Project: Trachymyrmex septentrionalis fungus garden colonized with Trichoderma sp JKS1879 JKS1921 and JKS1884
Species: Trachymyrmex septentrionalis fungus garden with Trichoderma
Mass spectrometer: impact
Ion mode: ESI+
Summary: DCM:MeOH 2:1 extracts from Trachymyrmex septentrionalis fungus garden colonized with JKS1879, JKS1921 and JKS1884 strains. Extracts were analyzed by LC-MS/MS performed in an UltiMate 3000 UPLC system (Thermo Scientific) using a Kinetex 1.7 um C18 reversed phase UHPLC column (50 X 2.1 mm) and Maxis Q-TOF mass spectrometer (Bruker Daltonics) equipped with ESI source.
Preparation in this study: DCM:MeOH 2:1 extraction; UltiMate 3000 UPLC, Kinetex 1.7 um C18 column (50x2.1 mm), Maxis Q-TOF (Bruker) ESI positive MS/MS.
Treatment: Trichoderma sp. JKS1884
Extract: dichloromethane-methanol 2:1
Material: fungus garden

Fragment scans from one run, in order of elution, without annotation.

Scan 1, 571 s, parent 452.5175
- mz:200.2395 int:59
- mz:282.3248 int:20
- mz:284.3257 int:13
- mz:296.3306 int:13
- mz:300.3262 int:327
- mz:301.3289 int:50
- mz:310.3410 int:14
- mz:356.3825 int:15
- mz:450.5059 int:22
- mz:452.5167 int:999

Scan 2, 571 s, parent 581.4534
- mz:284.3376 int:177
- mz:296.3304 int:208
- mz:300.3273 int:142
- mz:301.2138 int:242
- mz:302.2166 int:195
- mz:324.3638 int:189
- mz:562.6212 int:159
- mz:578.6241 int:999
- mz:578.6528 int:763
- mz:579.6284 int:684

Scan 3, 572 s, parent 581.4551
- mz:133.1080 int:112
- mz:159.1220 int:112
- mz:268.2949 int:124
- mz:282.3122 int:107
- mz:296.3301 int:293
- mz:301.2124 int:579
- mz:324.3616 int:233
- mz:578.5179 int:112
- mz:578.6407 int:999
- mz:579.6307 int:651

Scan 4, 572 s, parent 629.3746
- mz:165.1628 int:12
- mz:185.1028 int:12
- mz:237.1181 int:13
- mz:282.3140 int:12
- mz:300.0621 int:12
- mz:326.3631 int:19
- mz:376.2720 int:13
- mz:585.5081 int:13
- mz:627.5241 int:19
- mz:629.3704 int:999

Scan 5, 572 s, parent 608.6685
- mz:296.3299 int:195
- mz:327.0771 int:105
- mz:383.1385 int:163
- mz:439.2017 int:342
- mz:440.2068 int:101
- mz:495.2626 int:502
- mz:496.2695 int:130
- mz:551.3277 int:128
- mz:606.6547 int:999
- mz:608.6679 int:651

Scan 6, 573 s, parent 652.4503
- mz:383.1429 int:103
- mz:439.2030 int:456
- mz:440.2070 int:99
- mz:495.2615 int:999
- mz:496.2677 int:298
- mz:551.3298 int:559
- mz:552.3299 int:187
- mz:553.3297 int:62
- mz:607.3874 int:269
- mz:608.3892 int:88

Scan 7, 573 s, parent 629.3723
- mz:122.1012 int:19
- mz:127.0752 int:13
- mz:133.1018 int:21
- mz:175.1088 int:16
- mz:319.2270 int:18
- mz:444.2687 int:12
- mz:497.2771 int:14
- mz:627.3524 int:14
- mz:627.5198 int:25
- mz:629.3724 int:999

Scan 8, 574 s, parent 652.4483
- mz:383.1409 int:113
- mz:439.1992 int:309
- mz:440.2017 int:90
- mz:495.2651 int:999
- mz:496.2707 int:303
- mz:551.3294 int:485
- mz:552.3310 int:200
- mz:607.3934 int:316
- mz:648.7391 int:81
- mz:649.7358 int:84

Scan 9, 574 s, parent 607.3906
- mz:267.2659 int:452
- mz:296.3304 int:521
- mz:299.3022 int:361
- mz:300.3299 int:483
- mz:323.3315 int:741
- mz:352.3930 int:760
- mz:439.2044 int:853
- mz:495.2602 int:999
- mz:496.2614 int:387
- mz:604.5190 int:397

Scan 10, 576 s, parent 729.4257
- mz:175.1142 int:53
- mz:201.1278 int:198
- mz:233.1556 int:236
- mz:234.1573 int:59
- mz:317.2099 int:38
- mz:441.2157 int:134
- mz:442.2199 int:53
- mz:497.2772 int:999
- mz:498.2824 int:263
- mz:499.2829 int:44

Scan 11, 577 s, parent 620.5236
- mz:331.9550 int:103
- mz:351.9613 int:118
- mz:378.4097 int:104
- mz:393.9667 int:177
- mz:415.9696 int:119
- mz:455.9876 int:171
- mz:475.9941 int:233
- mz:477.9875 int:312
- mz:540.0044 int:999
- mz:558.0145 int:269

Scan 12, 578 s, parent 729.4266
- mz:173.1026 int:68
- mz:175.1124 int:45
- mz:201.1295 int:225
- mz:233.1519 int:291
- mz:234.1534 int:63
- mz:282.2801 int:51
- mz:441.2180 int:102
- mz:497.2787 int:999
- mz:498.2828 int:290
- mz:729.4338 int:56

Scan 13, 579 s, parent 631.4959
- mz:418.2486 int:198
- mz:419.2534 int:46
- mz:474.3123 int:999
- mz:475.3164 int:363
- mz:476.3174 int:52
- mz:530.3745 int:703
- mz:531.3754 int:264
- mz:532.3792 int:61
- mz:586.4357 int:491
- mz:587.4402 int:150

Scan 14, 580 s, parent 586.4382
- mz:282.1638 int:36
- mz:362.1872 int:146
- mz:418.2493 int:444
- mz:419.2495 int:122
- mz:474.3120 int:999
- mz:475.3154 int:307
- mz:476.3221 int:53
- mz:530.3727 int:293
- mz:531.3803 int:138
- mz:586.4387 int:58

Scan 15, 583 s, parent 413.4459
- mz:100.1178 int:61
- mz:282.3143 int:118
- mz:353.3930 int:67
- mz:368.3855 int:999
- mz:369.3937 int:249
- mz:370.3965 int:103
- mz:394.4389 int:340
- mz:395.4443 int:139
- mz:411.4683 int:87
- mz:413.4480 int:69

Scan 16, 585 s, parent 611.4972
- mz:116.0738 int:252
- mz:128.0755 int:468
- mz:130.0891 int:311
- mz:156.0677 int:685
- mz:241.1554 int:190
- mz:287.1637 int:708
- mz:296.3317 int:222
- mz:608.6663 int:999
- mz:609.4139 int:201
- mz:609.6770 int:492

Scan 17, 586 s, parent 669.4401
- mz:99.0842 int:62
- mz:201.1400 int:85
- mz:215.1482 int:77
- mz:453.2075 int:110
- mz:509.2736 int:63
- mz:510.2859 int:86
- mz:601.4581 int:65
- mz:622.0333 int:125
- mz:667.4153 int:62
- mz:669.4379 int:999

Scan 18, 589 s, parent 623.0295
- mz:393.9673 int:283
- mz:413.9735 int:265
- mz:415.9729 int:145
- mz:455.9880 int:241
- mz:475.9939 int:252
- mz:477.9898 int:318
- mz:540.0030 int:999
- mz:558.0200 int:282
- mz:620.7085 int:596
- mz:623.0327 int:956

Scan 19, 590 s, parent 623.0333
- mz:300.3185 int:170
- mz:393.9682 int:188
- mz:413.9749 int:205
- mz:455.9815 int:191
- mz:475.9952 int:249
- mz:477.9906 int:353
- mz:540.0068 int:900
- mz:558.0115 int:324
- mz:620.7042 int:680
- mz:623.0324 int:999

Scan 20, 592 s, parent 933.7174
- mz:247.1324 int:229
- mz:335.2191 int:403
- mz:653.4742 int:253
- mz:764.5944 int:191
- mz:804.6102 int:184
- mz:845.6198 int:999
- mz:846.6256 int:454
- mz:915.7087 int:416
- mz:916.7214 int:322
- mz:933.7121 int:211

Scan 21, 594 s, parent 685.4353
- mz:111.1229 int:50
- mz:258.1258 int:36
- mz:423.2185 int:45
- mz:616.5372 int:89
- mz:617.5197 int:67
- mz:629.3760 int:107
- mz:630.3817 int:81
- mz:631.3765 int:43
- mz:648.6279 int:41
- mz:685.4338 int:999

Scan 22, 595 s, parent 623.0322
- mz:300.3249 int:178
- mz:393.9683 int:246
- mz:455.9876 int:156
- mz:475.9886 int:199
- mz:477.9891 int:260
- mz:540.0050 int:999
- mz:541.0065 int:154
- mz:558.0146 int:246
- mz:620.7080 int:859
- mz:623.0342 int:811

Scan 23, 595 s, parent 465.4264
- mz:212.2404 int:35
- mz:239.2343 int:16
- mz:240.2804 int:17
- mz:267.2721 int:15
- mz:282.3097 int:14
- mz:296.3293 int:20
- mz:338.3741 int:64
- mz:352.3954 int:19
- mz:356.3908 int:56
- mz:465.4256 int:999

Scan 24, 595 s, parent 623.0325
- mz:300.3225 int:283
- mz:393.9721 int:306
- mz:415.9660 int:174
- mz:455.9830 int:151
- mz:475.9872 int:260
- mz:477.9915 int:467
- mz:540.0021 int:850
- mz:558.0139 int:170
- mz:620.7039 int:999
- mz:623.0317 int:929

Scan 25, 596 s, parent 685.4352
- mz:137.1285 int:68
- mz:185.1284 int:57
- mz:375.3071 int:57
- mz:423.2144 int:85
- mz:616.5288 int:201
- mz:617.5319 int:116
- mz:629.3724 int:115
- mz:683.4392 int:82
- mz:683.5416 int:65
- mz:685.4359 int:999

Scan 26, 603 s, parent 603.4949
- mz:123.1181 int:7
- mz:151.0793 int:7
- mz:267.2667 int:7
- mz:284.3270 int:13
- mz:312.2873 int:7
- mz:417.2647 int:8
- mz:435.3036 int:18
- mz:600.5377 int:10
- mz:601.5370 int:9
- mz:603.4944 int:999

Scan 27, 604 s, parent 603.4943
- mz:293.2802 int:7
- mz:327.3809 int:6
- mz:345.2443 int:10
- mz:354.3653 int:7
- mz:435.3087 int:15
- mz:601.4139 int:6
- mz:601.4716 int:26
- mz:601.5284 int:8
- mz:601.5759 int:7
- mz:603.4944 int:999

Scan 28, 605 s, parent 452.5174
- mz:163.1471 int:21
- mz:191.1787 int:21
- mz:200.2403 int:36
- mz:284.3284 int:30
- mz:299.3267 int:20
- mz:300.3281 int:122
- mz:324.3632 int:20
- mz:340.3995 int:20
- mz:352.4061 int:20
- mz:452.5170 int:999

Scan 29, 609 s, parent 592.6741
- mz:284.3292 int:17
- mz:340.3924 int:16
- mz:356.3876 int:26
- mz:357.3899 int:8
- mz:590.6562 int:23
- mz:592.6724 int:999

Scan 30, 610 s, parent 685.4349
- mz:685.4358 int:999
